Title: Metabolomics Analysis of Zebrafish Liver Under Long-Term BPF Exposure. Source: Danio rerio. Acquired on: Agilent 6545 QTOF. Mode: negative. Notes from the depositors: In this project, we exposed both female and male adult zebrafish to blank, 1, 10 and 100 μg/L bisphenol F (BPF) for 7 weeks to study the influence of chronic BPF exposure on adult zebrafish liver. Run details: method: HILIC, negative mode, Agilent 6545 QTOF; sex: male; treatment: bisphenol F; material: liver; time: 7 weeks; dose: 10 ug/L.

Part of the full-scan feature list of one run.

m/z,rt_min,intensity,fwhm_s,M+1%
196.0,0.45,3.0e2,9,-
279.9,0.61,2.9e2,5,-
171.1,0.66,2.6e2,16,-
210.9,0.83,2.9e2,12,-
433.1,0.91,2.8e2,4,-
150.0,1.26,2.9e2,8,-
264.1,1.28,2.9e2,7,-
171.1,1.57,2.4e2,5,-
93.0,1.62,2.9e2,5,-
105.9,1.66,2.8e2,9,-
818.5,1.71,3.0e2,8,-
203.9,1.72,2.4e2,8,-
85.0,1.86,2.9e2,10,-
339.2,2.17,2.9e2,21,-
137.0,2.22,2.5e2,4,-
195.9,2.27,2.9e2,12,-
350.2,2.27,2.7e2,4,-
89.0,2.32,2.5e2,7,-
238.1,2.39,2.7e2,19,-
174.0,2.44,2.5e2,13,-
560.9,2.50,2.4e2,7,-
313.9,2.55,2.4e2,9,-
340.0,2.83,2.8e2,10,-
339.2,2.93,2.5e2,17,-
129.1,2.95,2.6e2,8,-
81.0,2.97,2.8e2,7,-
173.0,2.97,2.7e2,9,-
81.0,3.07,2.9e2,6,-
150.0,3.08,2.8e2,16,-
339.2,3.10,2.5e2,12,-
256.1,3.15,2.6e2,14,-
243.1,3.18,2.7e2,8,-
210.9,3.28,2.7e2,5,-
123.9,3.38,3.0e2,17,-
150.0,3.46,2.8e2,6,-
215.1,3.60,2.9e2,14,-
195.9,3.85,2.7e2,11,-
183.0,3.86,2.7e2,10,-
140.1,3.90,3.0e2,9,-
136.0,4.41,2.7e2,12,-
376.9,4.53,2.9e2,7,-
173.0,4.57,2.7e2,5,-
105.9,4.57,2.3e2,5,-
92.0,4.59,2.9e2,5,-
174.0,4.61,2.8e2,5,-
165.0,4.74,2.7e2,10,-
113.0,4.81,3.0e2,13,-
966.0,4.94,2.5e2,11,-
92.0,5.21,2.4e2,10,-
195.9,5.32,2.9e2,30,-
123.9,5.34,2.8e2,12,-
81.0,5.40,2.9e2,25,-
85.0,5.65,2.4e2,9,-
169.1,5.92,3.0e2,7,-
141.0,5.92,2.7e2,6,-
201.0,5.95,3.0e2,7,-
383.1,5.98,3.0e2,5,-
114.0,6.53,2.8e2,4,-
157.1,6.55,2.8e2,16,-
101.0,6.63,3.0e2,20,-
85.0,6.66,2.6e2,12,-
157.1,6.68,3.0e2,10,-
85.0,7.23,2.6e2,11,-
121.0,7.28,3.0e2,18,-
171.0,8.09,2.6e2,10,-
85.0,8.31,2.4e2,11,-
232.9,8.44,2.3e2,9,-
220.9,8.89,3.0e2,5,-
85.0,9.30,2.8e2,13,-
293.2,9.47,2.6e2,13,-
157.1,9.48,2.6e2,8,-
166.1,9.63,2.7e2,9,-
157.1,9.80,2.5e2,10,-
232.9,9.95,2.9e2,7,-
157.1,10.16,2.9e2,12,-
133.0,10.16,2.8e2,8,-
560.9,10.21,2.8e2,13,-
232.9,10.30,2.5e2,12,-
191.0,10.34,2.3e2,13,-
157.1,10.54,2.4e2,7,-
107.9,10.59,2.8e2,5,-
560.9,10.76,2.5e2,6,-
143.1,10.78,2.9e2,8,-
133.0,10.83,2.9e2,16,-
560.9,10.93,2.8e2,11,-
157.1,10.96,2.4e2,6,-
143.1,11.42,3.0e2,12,-
133.0,11.46,2.9e2,11,-
89.0,11.84,2.5e2,16,-
133.0,11.95,2.4e2,8,-
107.9,12.04,2.7e2,11,-
250.0,12.07,2.8e2,9,-
157.1,12.40,2.5e2,8,-
194.9,12.63,2.8e2,5,-
116.9,12.70,2.4e2,8,-
339.9,12.83,2.6e2,8,-
293.2,13.01,2.4e2,14,-
96.0,13.45,2.7e2,9,-
133.0,13.63,2.7e2,10,-
234.9,13.63,2.6e2,10,-
77.0,13.83,2.9e2,12,-
89.0,13.93,2.6e2,9,-
115.1,14.22,2.9e2,16,-
96.0,14.36,2.8e2,18,-
81.0,14.46,2.4e2,7,-
293.2,14.77,2.9e2,11,-
123.9,15.17,2.4e2,9,-
293.2,15.25,2.9e2,43,-
283.3,15.50,2.8e2,6,-
85.0,16.00,2.7e2,5,-
415.0,16.15,2.5e2,9,-
325.0,16.57,2.7e2,6,-
196.0,16.63,2.9e2,7,-
325.0,16.90,2.9e2,8,-
183.0,17.07,2.9e2,17,-
183.0,17.45,2.7e2,15,-
325.0,17.82,2.9e2,9,-
183.0,18.18,2.9e2,28,-
129.0,18.35,2.4e2,8,-
325.0,18.48,2.8e2,13,-
495.0,18.55,2.7e2,9,-
957.0,18.70,2.6e2,17,-
183.0,18.75,3.0e2,6,-
325.0,18.83,2.9e2,14,-
183.0,19.17,3.0e2,14,-
129.0,19.24,2.8e2,14,-
325.0,19.29,2.9e2,17,-
265.0,19.37,2.4e2,9,-
196.0,19.44,3.0e2,45,-
491.0,19.47,2.9e2,28,-
246.0,19.70,3.0e2,16,-
495.0,19.95,2.8e2,5,-
246.0,19.97,2.6e2,12,-
183.0,20.02,2.9e2,22,-
325.0,20.09,2.9e2,33,-
196.0,20.10,2.8e2,14,-
491.0,20.30,2.9e2,15,-
196.0,20.35,2.9e2,20,-
495.0,20.52,2.5e2,6,-
957.0,20.62,2.9e2,24,-
95.0,20.82,2.6e2,10,-
129.0,21.00,2.5e2,5,-
129.0,21.34,2.9e2,11,-
957.0,21.64,2.6e2,15,-
325.0,21.75,2.9e2,5,-
495.0,22.02,2.5e2,8,-
495.0,22.32,2.5e2,5,-
957.0,22.41,2.6e2,6,-
325.0,22.66,3.0e2,18,-
183.0,22.69,2.9e2,30,-
957.0,22.74,2.7e2,19,-
491.0,22.86,2.9e2,16,-
246.0,23.07,2.6e2,12,-
491.0,23.07,2.4e2,5,-
129.0,23.19,3.0e2,35,-
183.0,23.47,2.6e2,11,-
325.0,23.82,2.8e2,15,-
